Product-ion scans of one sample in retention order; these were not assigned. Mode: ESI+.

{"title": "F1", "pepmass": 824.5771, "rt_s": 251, "mz": [184.0722, 674.4587, 806.5607, 824.5721], "ab": [17, 2, 91, 100]}

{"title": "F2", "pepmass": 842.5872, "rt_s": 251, "mz": [184.0727, 674.4332, 783.4587, 806.5712, 824.5749, 842.5852], "ab": [22, 6, 3, 55, 100, 91]}

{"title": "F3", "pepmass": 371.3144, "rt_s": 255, "mz": [71.0863, 83.0475, 101.0607, 111.0450, 129.0543, 147.0651, 147.0803, 241.1819, 259.1877, 259.2205, 267.0065, 354.3738, 355.0699, 371.3173], "ab": [5, 4, 24, 36, 93, 27, 8, 16, 29, 12, 5, 5, 14, 100]}

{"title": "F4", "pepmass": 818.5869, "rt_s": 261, "mz": [184.0726, 635.4652, 718.4949, 759.4582, 800.5811, 818.5803], "ab": [11, 6, 1, 9, 14, 100]}

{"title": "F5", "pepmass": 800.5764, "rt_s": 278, "mz": [184.0725, 782.5661, 800.5767], "ab": [20, 100, 56]}

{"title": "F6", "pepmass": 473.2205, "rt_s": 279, "mz": [147.0207, 147.1170, 159.0210, 165.0313, 210.9910, 229.0029, 305.0317, 361.0966, 361.1951, 417.1584, 473.2207], "ab": [10, 3, 2, 4, 4, 4, 5, 11, 3, 100, 52]}

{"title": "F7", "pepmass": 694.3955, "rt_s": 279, "mz": [74.0982, 565.2523, 579.5354, 621.3024, 621.3436, 694.4026], "ab": [12, 2, 65, 22, 2, 100]}

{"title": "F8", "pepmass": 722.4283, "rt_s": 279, "mz": [101.1099, 102.1271, 453.1251, 509.1792, 565.2327, 565.2576, 621.3095, 663.4367, 722.4213], "ab": [1, 23, 1, 3, 2, 4, 41, 1, 100]}

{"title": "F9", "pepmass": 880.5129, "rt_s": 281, "mz": [637.4726, 639.4940, 697.5026, 761.4772, 763.4887, 763.5213, 820.5007, 820.5329, 820.5762, 821.4690, 822.5242, 822.5591, 862.5781, 880.5066], "ab": [9, 11, 6, 34, 23, 6, 23, 58, 12, 13, 5, 79, 6, 100]}

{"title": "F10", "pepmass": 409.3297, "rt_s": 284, "mz": [71.0863, 85.1035, 149.0213, 150.0342, 151.0775, 165.0885, 167.0730, 177.0952, 209.1132, 251.1615, 391.3326, 392.2758, 392.2961, 409.3318], "ab": [6, 8, 28, 9, 8, 10, 6, 6, 7, 10, 7, 11, 35, 100]}

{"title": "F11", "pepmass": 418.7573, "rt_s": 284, "mz": [57.0774, 86.0970, 97.9692, 149.0281, 295.1851, 341.1791, 341.3022, 359.1874, 359.2209, 418.7556], "ab": [4, 6, 2, 9, 10, 100, 5, 2, 5, 44]}

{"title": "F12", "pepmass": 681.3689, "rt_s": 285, "mz": [215.1421, 223.0504, 271.2041, 279.1128, 335.1758, 397.0584, 453.1207, 509.1824, 565.2451, 621.3066, 681.3671], "ab": [2, 5, 6, 7, 10, 2, 11, 33, 32, 100, 4]}

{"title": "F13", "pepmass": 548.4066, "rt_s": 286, "mz": [173.0191, 376.3767, 376.4005, 394.3844, 394.3994, 394.4106, 474.3671, 530.3715, 530.4009, 548.4031], "ab": [2, 15, 8, 3, 2, 5, 4, 2, 12, 100]}

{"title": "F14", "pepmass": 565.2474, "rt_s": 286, "mz": [147.1181, 215.1448, 223.0519, 241.0592, 243.1761, 271.2037, 279.1129, 297.1235, 335.1791, 397.0592, 453.1187, 509.1870, 563.4750, 565.2451], "ab": [2, 4, 18, 3, 2, 5, 8, 2, 7, 5, 16, 62, 2, 100]}

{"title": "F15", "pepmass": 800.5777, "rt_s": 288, "mz": [184.0729, 782.5670, 800.5777], "ab": [21, 100, 61]}

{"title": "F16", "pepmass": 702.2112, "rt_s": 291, "mz": [184.0728, 223.0613, 267.0003, 281.0475, 341.0129, 355.0698, 355.0860, 371.0966, 429.0919, 445.1210, 644.2742, 644.3057, 667.1828, 702.2119], "ab": [100, 7, 16, 16, 23, 44, 10, 46, 32, 27, 9, 9, 13, 65]}

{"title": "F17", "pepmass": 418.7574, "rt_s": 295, "mz": [86.0960, 125.0013, 149.0217, 162.9474, 163.0197, 275.1624, 295.1966, 323.1604, 341.1780, 359.1893, 409.7494, 418.7579], "ab": [3, 3, 4, 2, 3, 4, 10, 3, 100, 24, 7, 64]}

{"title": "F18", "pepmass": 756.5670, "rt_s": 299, "mz": [184.0715, 201.1618, 259.2432, 313.2694, 327.3082, 515.4731, 545.4791, 545.5048, 573.4447, 597.4702, 597.4916, 639.4474, 698.5337, 738.5004], "ab": [37, 7, 8, 17, 8, 8, 7, 49, 18, 30, 34, 11, 26, 100]}

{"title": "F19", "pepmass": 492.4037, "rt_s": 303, "mz": [102.1277, 149.0212, 236.2378, 251.0434, 254.2482, 264.2701, 307.1089, 307.1509, 363.1699, 391.2798, 419.2327, 475.2946, 475.3209, 492.4020], "ab": [100, 15, 15, 19, 7, 17, 19, 6, 53, 26, 46, 63, 12, 71]}

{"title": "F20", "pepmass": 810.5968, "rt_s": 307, "mz": [184.0722, 750.4808, 752.5217, 792.5853, 810.5927], "ab": [18, 1, 2, 50, 100]}

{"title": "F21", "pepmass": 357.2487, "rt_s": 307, "mz": [86.0959, 102.0904, 104.1190, 118.9230, 162.9441, 222.0164, 236.2336, 264.2698, 340.3625, 348.2433, 357.2499], "ab": [11, 5, 4, 11, 33, 31, 3, 14, 10, 26, 100]}

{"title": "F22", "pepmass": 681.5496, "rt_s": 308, "mz": [468.4698, 474.4604, 498.4854, 509.1947, 621.3158, 622.4791, 681.5472], "ab": [3, 3, 15, 1, 2, 31, 100]}

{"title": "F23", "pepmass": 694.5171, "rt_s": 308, "mz": [203.0432, 346.0157, 448.7783, 448.8078, 474.4632, 492.4707, 579.5393, 610.3896, 624.4055, 628.3988, 654.4163, 664.9842, 692.3024, 694.5108], "ab": [1, 1, 1, 1, 6, 9, 6, 1, 2, 1, 5, 8, 1, 100]}

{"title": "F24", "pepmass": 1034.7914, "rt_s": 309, "mz": [514.4546, 638.4520, 697.5247, 698.5173, 698.5344, 1034.7872], "ab": [6, 15, 100, 5, 3, 36]}

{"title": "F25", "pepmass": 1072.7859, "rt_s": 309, "mz": [638.4615, 681.5432, 697.5396, 698.5237, 1072.7793], "ab": [11, 3, 44, 18, 100]}

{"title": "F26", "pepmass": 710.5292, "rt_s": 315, "mz": [184.0749, 514.4538, 527.4516, 527.4711, 569.4599, 638.4601, 651.4631, 664.4503, 664.4741, 675.4603, 697.5237, 697.5455, 698.5330, 710.5260], "ab": [3, 10, 6, 5, 14, 11, 4, 9, 3, 3, 21, 10, 4, 100]}

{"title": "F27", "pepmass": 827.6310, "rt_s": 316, "mz": [184.0717, 185.0758, 809.5868], "ab": [17, 2, 100]}

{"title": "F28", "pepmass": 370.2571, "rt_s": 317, "mz": [71.0850, 82.0659, 86.0989, 95.1045, 109.1155, 162.9469, 173.1313, 184.0819, 222.0192, 236.2653, 262.2447, 353.2767, 361.2499, 370.2589], "ab": [2, 2, 2, 1, 2, 32, 2, 6, 14, 2, 21, 3, 20, 100]}

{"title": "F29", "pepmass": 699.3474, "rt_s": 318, "mz": [184.0708, 494.4831, 516.4651, 639.4614, 640.4634, 664.4794, 697.5243], "ab": [20, 7, 83, 35, 100, 12, 4]}

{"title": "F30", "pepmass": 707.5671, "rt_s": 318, "mz": [184.0735, 494.4955, 500.4824, 518.4878, 524.4998, 648.4899, 707.5642], "ab": [1, 2, 2, 1, 14, 26, 100]}

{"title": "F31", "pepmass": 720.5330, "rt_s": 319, "mz": [184.0708, 262.2527, 280.2640, 346.0037, 461.7845, 500.4791, 518.4884, 629.0056, 654.4147, 680.4340, 690.9925, 691.5023, 718.2377, 720.5283], "ab": [1, 1, 2, 1, 1, 8, 7, 1, 1, 4, 6, 1, 1, 100]}

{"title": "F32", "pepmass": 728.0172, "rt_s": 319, "mz": [184.0729, 262.2605, 460.7641, 469.2808, 500.4684, 500.4915, 518.4922, 518.5221, 677.3875, 695.3956, 698.4749, 719.0229, 721.9078, 728.0182], "ab": [18, 2, 2, 4, 2, 5, 7, 2, 2, 3, 3, 2, 2, 100]}

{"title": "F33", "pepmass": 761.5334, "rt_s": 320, "mz": [184.0726, 219.1721, 575.5066, 602.5239, 664.4603, 664.5012, 688.3685, 688.4044, 703.5634, 723.5383, 731.5213, 739.4855, 743.5460, 744.4565], "ab": [34, 61, 43, 40, 25, 27, 33, 43, 56, 100, 42, 28, 21, 23]}

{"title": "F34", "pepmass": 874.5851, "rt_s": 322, "mz": [614.5313, 691.5255, 814.5026, 815.5195, 874.5905], "ab": [1, 11, 1, 18, 100]}

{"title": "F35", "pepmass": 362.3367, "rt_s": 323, "mz": [201.1483, 236.1136, 237.0928, 241.9872, 261.1385, 279.1566, 279.1833, 320.1852, 327.1532, 327.2550, 327.2903, 345.2515, 345.2932, 362.3396], "ab": [6, 2, 2, 7, 2, 4, 5, 3, 2, 17, 8, 7, 4, 100]}

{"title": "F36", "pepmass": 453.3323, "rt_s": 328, "mz": [102.1294, 182.0900, 187.0363, 352.3584, 352.3690, 413.8083, 435.3866, 453.3331], "ab": [1, 1, 30, 3, 3, 1, 5, 100]}

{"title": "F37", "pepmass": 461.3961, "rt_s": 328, "mz": [145.1047, 155.0666, 177.0947, 193.1629, 263.1963, 378.1805, 385.3410, 429.3677, 429.3935, 461.4029], "ab": [4, 4, 4, 9, 8, 13, 10, 12, 17, 100]}

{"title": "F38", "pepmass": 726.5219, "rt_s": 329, "mz": [146.9784, 184.0711, 521.4543, 542.4827, 543.4310, 543.4779, 667.4255, 667.5073, 709.5455, 711.5458], "ab": [18, 8, 26, 9, 89, 11, 100, 8, 5, 8]}

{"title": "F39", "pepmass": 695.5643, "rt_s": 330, "mz": [184.0767, 482.4945, 506.4864, 512.5022, 580.5295, 580.5597, 636.4968, 639.4391, 695.5685], "ab": [1, 6, 2, 14, 7, 2, 32, 1, 100]}

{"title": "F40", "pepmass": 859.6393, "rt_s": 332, "mz": [283.0165, 301.1439, 413.2630, 413.3015, 469.3455, 469.3683, 625.5044, 676.5251, 777.5250, 777.5368, 799.4963, 800.4874, 800.5333, 829.4734], "ab": [4, 5, 100, 6, 6, 24, 4, 9, 9, 5, 15, 5, 5, 7]}

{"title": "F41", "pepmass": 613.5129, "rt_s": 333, "mz": [119.0838, 203.1810, 253.2522, 327.2848, 327.2967, 370.3546, 413.3171, 613.5145], "ab": [2, 2, 3, 11, 7, 2, 2, 100]}

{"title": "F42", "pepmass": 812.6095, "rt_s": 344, "mz": [184.0709, 185.0760, 627.5220, 754.5422, 756.5474, 794.6032, 812.6103], "ab": [16, 1, 1, 4, 2, 50, 100]}

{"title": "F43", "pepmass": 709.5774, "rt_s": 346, "mz": [184.0721, 496.4975, 520.5022, 526.5103, 526.5552, 611.5684, 650.5107, 707.3287, 709.5817], "ab": [2, 2, 2, 11, 1, 1, 32, 2, 100]}

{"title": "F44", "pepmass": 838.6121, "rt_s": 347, "mz": [184.0722, 780.5524, 820.6138, 820.6566, 838.6191], "ab": [17, 100, 14, 2, 43]}

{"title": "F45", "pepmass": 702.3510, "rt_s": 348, "mz": [184.0728, 185.0733, 685.5826], "ab": [100, 18, 12]}

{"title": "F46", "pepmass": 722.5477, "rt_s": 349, "mz": [184.0725, 280.2617, 462.7943, 502.4990, 503.5228, 520.5038, 638.4118, 652.4400, 682.4473, 693.0051, 693.5091, 720.2465, 720.2844, 722.5449], "ab": [3, 2, 2, 8, 1, 8, 1, 1, 3, 7, 1, 1, 2, 100]}

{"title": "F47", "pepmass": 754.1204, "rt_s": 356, "mz": [184.0732, 502.3218, 542.4921, 570.5143, 571.4771, 666.4632, 666.4905, 695.4728, 695.4991, 703.5750, 704.5781, 725.5574, 745.4707, 751.5764], "ab": [100, 11, 13, 8, 20, 23, 19, 9, 9, 44, 13, 56, 14, 8]}

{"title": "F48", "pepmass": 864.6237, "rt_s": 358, "mz": [184.0734, 502.3277, 540.5252, 621.4807, 745.4651, 747.4615, 779.5357, 781.5408, 804.0120, 804.5342, 804.5729, 805.5063, 806.5696, 846.6299], "ab": [22, 3, 3, 5, 3, 3, 13, 5, 7, 22, 7, 3, 100, 53]}

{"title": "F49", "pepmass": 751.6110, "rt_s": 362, "mz": [568.5049, 692.4982, 749.1822], "ab": [65, 100, 3]}

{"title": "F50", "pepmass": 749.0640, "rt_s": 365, "mz": [184.0620, 184.0759, 739.6142], "ab": [25, 75, 100]}

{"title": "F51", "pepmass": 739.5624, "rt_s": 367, "mz": [516.4964, 550.4783, 556.5035, 598.4993, 680.4968, 680.5447, 732.5410, 732.5822, 739.5673], "ab": [1, 1, 12, 1, 21, 1, 1, 1, 100]}

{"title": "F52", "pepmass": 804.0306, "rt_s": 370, "mz": [146.9816, 184.0738, 599.5037, 621.4842, 621.5463, 745.4710, 780.5469, 782.5780, 782.5902, 783.5649, 784.5807], "ab": [2, 18, 10, 100, 3, 96, 3, 4, 2, 6, 4]}

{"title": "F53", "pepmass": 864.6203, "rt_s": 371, "mz": [184.0728, 679.5598, 782.5495, 806.5687, 846.6351, 846.6635, 864.6278], "ab": [13, 2, 3, 100, 14, 6, 44]}

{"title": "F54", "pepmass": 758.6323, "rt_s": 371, "mz": [86.0975, 124.9996, 166.0621, 184.0726, 184.8568, 184.9627, 185.0654, 185.1682, 478.3270, 496.3381, 502.3276, 575.5013, 756.1498], "ab": [4, 11, 3, 100, 6, 6, 3, 5, 2, 7, 3, 3, 18]}

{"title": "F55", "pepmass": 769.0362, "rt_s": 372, "mz": [184.0736, 185.0771, 478.3263, 526.3263, 577.6785, 579.5361, 580.5375, 597.5029, 732.5427, 751.5636, 752.5323, 758.5696], "ab": [15, 2, 3, 3, 3, 100, 83, 3, 5, 3, 3, 30]}

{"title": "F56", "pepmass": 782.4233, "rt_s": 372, "mz": [86.0975, 124.9996, 166.0623, 184.0725, 184.8580, 184.9647, 185.0649, 185.1686, 478.3268, 496.3388, 526.3275, 599.5005, 780.0732], "ab": [5, 12, 3, 100, 9, 6, 7, 7, 3, 9, 4, 2, 24]}

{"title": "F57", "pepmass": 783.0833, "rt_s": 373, "mz": [86.0976, 124.9993, 184.0725, 185.0750, 780.0742, 781.0687], "ab": [2, 6, 100, 15, 2, 6]}

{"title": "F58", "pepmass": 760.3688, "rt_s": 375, "mz": [86.0971, 124.9989, 184.0720, 185.0748, 186.0764, 758.1483], "ab": [2, 6, 100, 51, 25, 12]}

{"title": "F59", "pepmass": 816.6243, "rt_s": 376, "mz": [184.0717, 758.5671], "ab": [14, 100]}

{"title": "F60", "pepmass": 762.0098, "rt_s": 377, "mz": [124.9988, 184.0722, 185.0751, 186.0765, 187.0795], "ab": [4, 100, 42, 29, 5]}

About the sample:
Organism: Homo sapiens
Sample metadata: material: plasma
Data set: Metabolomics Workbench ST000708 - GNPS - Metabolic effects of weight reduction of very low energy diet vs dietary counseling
